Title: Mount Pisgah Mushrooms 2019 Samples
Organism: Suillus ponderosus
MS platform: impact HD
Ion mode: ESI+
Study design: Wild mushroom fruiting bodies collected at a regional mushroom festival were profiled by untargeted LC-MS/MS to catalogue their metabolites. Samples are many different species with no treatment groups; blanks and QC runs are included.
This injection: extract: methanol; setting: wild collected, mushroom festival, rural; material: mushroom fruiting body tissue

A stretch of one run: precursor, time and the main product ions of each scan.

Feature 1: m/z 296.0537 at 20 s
104.079=100.0,136.038=62.5,161.974=37.7,86.067=26.2,116.045=25.3,84.015=17.2,106.023=12.6,130.026=12.4,236.978=12.0,110.045=11.5,117.978=10.1,120.039=8.7,118.062=7.1,147.050=6.3

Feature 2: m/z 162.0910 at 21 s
162.091=100.0,102.063=89.9,103.012=87.0,84.999=69.5,98.032=8.4,103.068=5.2,104.014=4.8,86.001=4.5,70.034=4.1,100.046=3.6,84.015=3.1,58.033=2.0,160.076=2.0,116.041=1.9

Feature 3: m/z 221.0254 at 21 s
138.032=100.0,144.042=53.5,96.016=43.2,162.035=35.7,126.030=34.9,86.066=32.9,84.014=32.6,72.050=29.6,109.002=24.3,161.038=19.1,178.066=17.9,114.028=16.8,74.028=14.3,98.033=13.3

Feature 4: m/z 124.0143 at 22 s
78.003=100.0,124.014=99.0,80.019=72.2,96.016=21.7,79.011=17.7,81.022=6.7,77.007=6.2,97.017=5.8,110.021=4.5,95.023=3.9,106.001=3.7,105.042=3.7

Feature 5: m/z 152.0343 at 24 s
135.006=100.0,110.008=36.4,152.034=24.5,107.009=6.9,136.009=5.9,134.022=4.4,79.994=2.7,82.008=2.5,128.021=2.5,92.979=2.4,111.011=2.3

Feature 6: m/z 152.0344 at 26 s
135.006=100.0,110.008=34.0,152.034=19.1,107.007=6.9,92.978=4.7,79.995=4.1,134.023=3.5,109.025=3.2,128.021=3.0,82.009=2.9,135.991=2.4

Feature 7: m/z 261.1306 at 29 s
86.067=100.0,84.999=88.9,144.079=41.7,116.044=23.0,84.051=20.3,84.015=20.2,129.077=13.7,131.063=11.6,86.002=10.9,114.031=10.7,87.070=10.0,130.025=8.8,200.110=8.6,103.012=8.3

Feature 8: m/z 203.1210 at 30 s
86.067=100.0,84.999=17.3,84.052=10.2,120.053=7.5,158.097=5.7,116.045=5.3,130.039=5.3,110.950=5.2,188.988=5.2,111.021=5.1,118.045=5.1,144.078=5.0,95.040=4.9,126.982=4.6

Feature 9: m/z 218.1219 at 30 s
84.999=100.0,72.049=27.4,144.078=10.9,116.044=6.2,84.052=5.4,73.052=4.4,70.033=4.1,86.002=3.7,142.096=2.9,159.043=2.8,99.017=2.6,145.082=2.5,132.022=2.5,103.026=2.5

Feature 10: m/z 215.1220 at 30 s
116.045=100.0,72.049=93.9,70.033=39.7,84.999=33.7,84.931=10.9,144.079=8.7,117.043=5.9,84.052=4.7,140.962=4.6,86.067=4.3,73.054=3.8,211.101=3.2

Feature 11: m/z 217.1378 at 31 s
72.049=100.0,116.044=24.3,70.034=21.6,84.999=16.0,117.048=4.7,84.050=4.3,144.077=3.9,73.052=3.6,114.077=2.0

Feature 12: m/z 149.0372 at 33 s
103.027=100.0,77.008=36.8,105.018=26.4,91.025=20.7,95.021=18.6,84.016=14.5,79.025=7.7,93.043=6.3,146.036=5.8,80.031=4.8,104.032=4.8

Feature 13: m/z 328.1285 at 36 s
120.056=100.0,264.109=92.4,132.057=81.7,292.105=56.5,166.065=50.4,246.096=48.9,310.117=32.9,144.058=26.2,112.012=19.8,244.083=17.0,161.046=17.0,131.024=15.0,162.071=13.3,178.067=13.0

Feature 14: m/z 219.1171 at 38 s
86.067=100.0,124.050=59.8,132.078=30.8,97.996=25.5,142.063=22.6,90.025=20.9,95.020=15.3,184.077=15.1,202.088=11.4,69.997=11.4,72.014=10.5,173.109=10.2,132.021=9.2,125.053=8.4

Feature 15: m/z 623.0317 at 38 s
623.032=100.0,540.003=88.6,477.985=34.1,558.015=30.3,475.989=17.2,393.963=17.1,455.981=16.0,413.970=11.1,415.966=10.8,541.005=9.7,331.944=9.1,351.951=7.5,289.932=5.0,457.979=4.9

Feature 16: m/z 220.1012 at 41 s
124.051=100.0,97.996=47.5,90.026=38.1,142.063=30.5,202.089=25.7,184.077=23.1,86.068=18.2,69.997=18.0,95.021=15.4,85.036=14.8,96.052=12.3,113.034=11.5,67.022=8.2,132.078=7.6

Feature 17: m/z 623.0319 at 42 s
623.031=100.0,540.004=82.6,477.986=32.4,558.016=25.6,475.990=20.7,393.962=14.9,455.982=14.4,415.966=11.2,413.971=9.8,331.946=8.0,541.006=7.4,351.951=6.0,289.932=5.8,353.946=4.7

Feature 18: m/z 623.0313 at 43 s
623.031=100.0,540.004=86.0,477.985=32.2,558.015=25.4,393.962=17.9,475.990=17.2,455.984=12.5,413.969=11.6,541.006=10.6,415.966=9.9,331.943=9.0,457.977=5.0,351.951=4.8,289.930=4.8

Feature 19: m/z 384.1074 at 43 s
252.058=100.0,162.056=22.7,188.037=15.1,234.046=13.8,192.032=13.2,206.050=13.1,136.039=12.7,253.060=10.5,384.107=2.6,148.038=2.1

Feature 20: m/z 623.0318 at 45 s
623.032=100.0,540.003=87.8,477.985=30.7,558.014=22.9,475.989=16.1,393.963=15.5,455.983=12.0,415.967=11.9,413.971=10.2,541.007=8.3,331.943=7.4,351.950=6.9,289.930=5.8,457.976=5.0

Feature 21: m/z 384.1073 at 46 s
252.058=100.0,162.056=22.9,188.037=17.0,234.046=15.4,192.033=15.1,136.038=13.6,206.049=13.4,253.060=10.3,216.035=2.3,384.105=2.3

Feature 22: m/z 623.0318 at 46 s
623.032=100.0,540.003=79.8,558.015=29.1,477.984=29.0,475.989=17.2,393.963=15.8,455.982=14.5,415.968=10.3,541.005=8.5,413.970=8.2,351.950=6.6,331.944=6.5,457.980=5.5,290.915=4.4

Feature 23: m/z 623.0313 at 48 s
623.032=100.0,540.003=83.7,477.985=31.7,558.015=25.8,393.962=16.0,475.987=15.7,455.981=14.7,415.967=11.8,413.970=9.9,541.007=9.6,351.950=7.0,331.943=6.9,457.979=4.7,291.926=4.6

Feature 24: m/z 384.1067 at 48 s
252.058=100.0,162.056=22.7,188.038=18.0,136.037=16.2,192.034=16.1,234.047=15.9,206.049=11.7,253.060=10.6,163.058=2.9

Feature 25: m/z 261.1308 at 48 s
84.016=100.0,86.067=71.3,132.078=44.1,197.108=32.3,102.029=26.8,133.081=9.1,198.109=7.9,141.041=7.7,95.034=7.5,231.048=7.0,144.041=6.0,243.114=5.8,85.000=5.7,120.054=5.3

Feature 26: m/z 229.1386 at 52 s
116.045=100.0,86.067=92.5,164.049=31.0,84.999=26.4,70.034=22.1,136.051=18.0,137.035=9.1,210.058=8.8,69.038=7.5,108.019=6.1,87.071=5.5,109.039=4.9,165.055=4.4,168.973=4.1

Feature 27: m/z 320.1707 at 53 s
116.045=100.0,161.074=26.7,143.059=20.8,129.079=18.0,233.131=13.8,197.108=13.4,86.066=12.0,132.078=11.9,141.041=11.8,142.062=11.7,188.095=11.1,187.090=10.0,102.026=9.4,84.015=9.1

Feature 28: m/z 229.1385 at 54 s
116.045=100.0,86.067=77.0,70.034=36.8,72.049=9.9,69.038=9.3,84.999=8.3,117.047=4.6,176.990=4.6,160.996=3.9,154.979=3.8,132.054=3.7,136.052=3.2,87.071=3.1,84.049=3.0

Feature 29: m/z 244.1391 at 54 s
84.999=100.0,185.060=10.8,144.077=10.3,244.142=9.6,129.077=7.5,228.063=6.6,200.072=5.5,187.055=5.5,108.018=5.2,215.050=4.9,140.050=4.6,111.066=4.1,126.031=3.7,129.054=3.3

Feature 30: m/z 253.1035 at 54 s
120.056=100.0,103.027=15.5,166.064=14.2,146.072=9.2,105.042=8.8,121.059=7.7,157.085=4.9,207.093=4.5,130.041=4.4,147.074=4.1,162.069=3.9,129.082=3.8,183.069=3.6,164.971=3.5

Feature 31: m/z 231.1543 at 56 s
86.067=100.0,72.049=45.8,116.044=29.2,70.033=9.2,87.069=5.7,132.077=3.4,117.047=2.8,118.059=2.4

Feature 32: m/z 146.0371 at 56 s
117.032=100.0,91.026=85.8,118.039=83.8,143.050=43.1,144.057=40.7,115.029=28.0,116.032=12.4,89.011=10.5,142.042=10.0,128.028=8.0,92.029=7.0,90.017=6.6,119.042=5.4,146.040=3.6

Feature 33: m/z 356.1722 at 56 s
310.164=100.0,110.044=71.2,356.172=54.9,312.179=18.8,156.055=17.7,311.158=15.5,294.168=13.1,95.033=12.0,340.177=10.0,129.077=8.9,86.067=8.2,295.151=7.7,131.093=6.9,292.156=6.5

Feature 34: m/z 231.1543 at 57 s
86.067=100.0,116.045=68.2,72.050=28.2,70.033=26.0,84.014=6.9,118.060=5.5,87.072=4.9,117.050=4.3,84.999=3.7,159.071=3.6,84.931=3.5,73.054=3.1,127.012=3.0,69.039=3.0

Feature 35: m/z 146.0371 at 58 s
91.025=100.0,117.033=84.2,118.040=61.1,143.049=41.8,144.057=40.4,115.029=28.5,113.006=9.3,123.988=7.7,92.027=7.3,90.017=7.1,89.009=6.9,116.028=6.6,142.043=6.4,128.032=6.2

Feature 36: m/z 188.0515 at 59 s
118.039=100.0,143.049=58.0,115.028=38.8,146.037=25.5,91.026=21.9,144.057=21.3,142.042=21.1,117.034=14.3,170.040=9.0,119.042=7.0,116.033=6.3,155.038=4.1,145.061=3.3,147.040=2.7

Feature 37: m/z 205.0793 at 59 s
118.039=100.0,146.037=93.4,144.058=41.2,143.050=40.4,132.057=26.6,142.042=20.5,115.028=20.1,170.039=19.2,130.041=16.3,159.070=14.4,188.051=13.3,117.033=11.9,91.026=8.5,119.043=6.2

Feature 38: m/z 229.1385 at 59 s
116.045=100.0,86.067=48.6,70.034=28.7,117.049=3.9,138.068=3.6,229.139=2.5,87.073=2.3,184.079=2.0

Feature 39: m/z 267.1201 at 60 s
120.056=100.0,166.065=28.7,74.029=18.8,121.056=9.2,136.039=6.2,176.086=6.2,149.039=5.5,137.037=5.0,158.074=5.0,103.028=4.4,93.042=3.9,221.115=3.9,107.025=3.2,84.013=2.9

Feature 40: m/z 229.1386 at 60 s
116.045=100.0,86.067=39.6,70.034=32.6,138.067=4.8,87.071=3.5,117.044=3.4,172.990=2.3,115.025=2.2,103.027=2.1,85.001=2.0,136.965=2.0,84.928=2.0

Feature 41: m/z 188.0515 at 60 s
118.039=100.0,143.050=53.6,146.037=36.5,142.042=22.0,115.028=21.3,144.058=18.1,116.036=12.8,170.038=12.0,91.026=10.9,117.031=9.5,84.930=8.2,119.043=7.5,142.099=5.0,84.056=4.9

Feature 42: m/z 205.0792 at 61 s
118.040=100.0,146.037=74.8,143.049=36.7,144.057=34.8,142.042=22.0,132.057=17.8,130.040=16.6,170.039=15.7,117.032=15.3,159.070=13.9,115.028=13.3,132.021=11.5,147.040=10.0,119.041=9.4

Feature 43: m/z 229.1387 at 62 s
116.045=100.0,86.067=34.9,70.033=30.2,167.039=3.3,117.047=2.9,168.043=2.8,84.998=2.7,165.052=2.4,110.046=2.2,97.939=2.1

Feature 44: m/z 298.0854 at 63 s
136.038=100.0,120.056=19.0,121.059=17.1,116.044=12.7,86.068=11.2,182.976=5.4,84.012=5.0,185.080=4.8,148.989=4.7,153.054=3.8,137.039=3.7,252.147=3.7,119.009=3.6,139.014=3.6

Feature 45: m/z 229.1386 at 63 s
116.045=100.0,86.067=39.6,70.033=30.2,71.038=4.9,117.049=4.9,90.919=4.0,154.983=3.5,145.906=3.4,188.995=2.9,145.078=2.6,116.965=2.4

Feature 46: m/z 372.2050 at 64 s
372.204=100.0,249.143=96.4,110.044=95.2,156.055=54.8,294.168=54.3,340.175=52.2,326.196=29.2,250.149=22.4,295.172=13.0,95.032=11.9,276.157=10.3,111.047=9.1,231.131=9.0,341.183=7.8

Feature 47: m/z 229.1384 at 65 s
116.045=100.0,86.067=44.0,70.033=26.4,97.941=6.3,167.041=6.3,72.046=5.8,112.967=5.3,160.997=5.0,136.969=4.8

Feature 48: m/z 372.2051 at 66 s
249.145=100.0,110.044=94.4,372.204=92.9,340.176=62.6,156.057=52.2,326.197=43.9,294.168=39.4,276.157=20.8,250.144=12.5,295.167=10.5,131.060=10.3,231.130=9.6,322.172=8.8,95.057=8.7

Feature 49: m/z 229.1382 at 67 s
116.045=100.0,86.068=24.7,70.033=22.8,72.049=8.5,118.917=8.2,113.939=7.5,117.049=6.2,164.964=5.8,136.966=5.0

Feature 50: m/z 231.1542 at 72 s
72.049=100.0,86.066=29.5,116.046=16.8,132.077=8.0,84.930=7.3,70.033=6.8,73.047=2.9

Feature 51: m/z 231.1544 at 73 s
72.050=100.0,86.068=23.3,116.043=13.4,70.033=8.1,132.080=5.6,159.006=3.8

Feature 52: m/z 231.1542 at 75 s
72.050=100.0,86.066=29.5,116.043=10.5,136.968=6.6,98.946=5.8,100.085=5.6,84.930=5.2,98.031=4.8,132.078=4.8,117.048=4.4,140.954=4.0

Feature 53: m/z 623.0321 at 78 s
623.032=100.0,540.004=94.0,477.985=33.5,558.014=26.2,393.964=20.7,455.984=18.7,475.989=18.3,413.972=12.4,415.967=12.2,541.009=10.9,331.945=9.7,289.930=6.5,351.951=5.7,353.948=4.7

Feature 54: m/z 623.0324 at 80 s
623.031=100.0,540.003=87.0,477.985=33.5,558.016=30.2,393.963=21.6,475.990=17.8,455.982=17.7,415.966=13.7,413.968=12.3,541.006=10.9,331.943=9.0,351.950=5.6,289.932=5.2,353.948=4.6

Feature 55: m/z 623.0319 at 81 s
623.031=100.0,540.004=88.0,477.985=31.3,558.017=28.7,475.990=19.4,393.964=18.0,455.982=14.9,413.968=13.0,415.966=12.4,331.942=9.8,541.004=8.7,351.952=6.5,289.931=6.0,457.978=6.0

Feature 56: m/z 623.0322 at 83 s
540.003=100.0,623.031=97.6,477.985=40.0,558.015=28.9,475.989=23.3,455.982=19.9,393.965=19.1,413.971=15.3,415.967=12.6,331.943=11.3,541.007=9.1,351.952=7.8,457.978=6.4,289.931=6.3

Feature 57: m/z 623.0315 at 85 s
623.031=100.0,540.004=83.3,477.984=28.1,558.014=27.0,455.983=17.3,475.987=16.9,393.963=16.5,415.967=10.7,413.970=10.2,331.945=9.0,541.007=7.9,289.931=6.0,351.951=5.3,353.943=5.1

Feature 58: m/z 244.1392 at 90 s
84.999=100.0,83.020=22.7,187.056=18.9,185.062=14.6,144.076=13.5,215.090=7.4,172.986=5.9,228.060=5.1,198.969=4.9,118.039=4.8,225.081=4.6

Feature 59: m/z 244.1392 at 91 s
84.999=100.0,83.020=31.8,185.061=13.9,187.057=11.3,86.002=8.3,101.033=6.9,215.088=6.5,225.074=4.8,228.065=4.7,131.062=4.1

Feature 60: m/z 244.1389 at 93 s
84.999=100.0,83.019=20.0,187.057=19.7,228.060=11.6,185.064=7.5,216.095=7.1,244.139=6.5,215.087=6.1,154.050=6.0,225.075=5.8,84.053=5.4,120.056=5.1
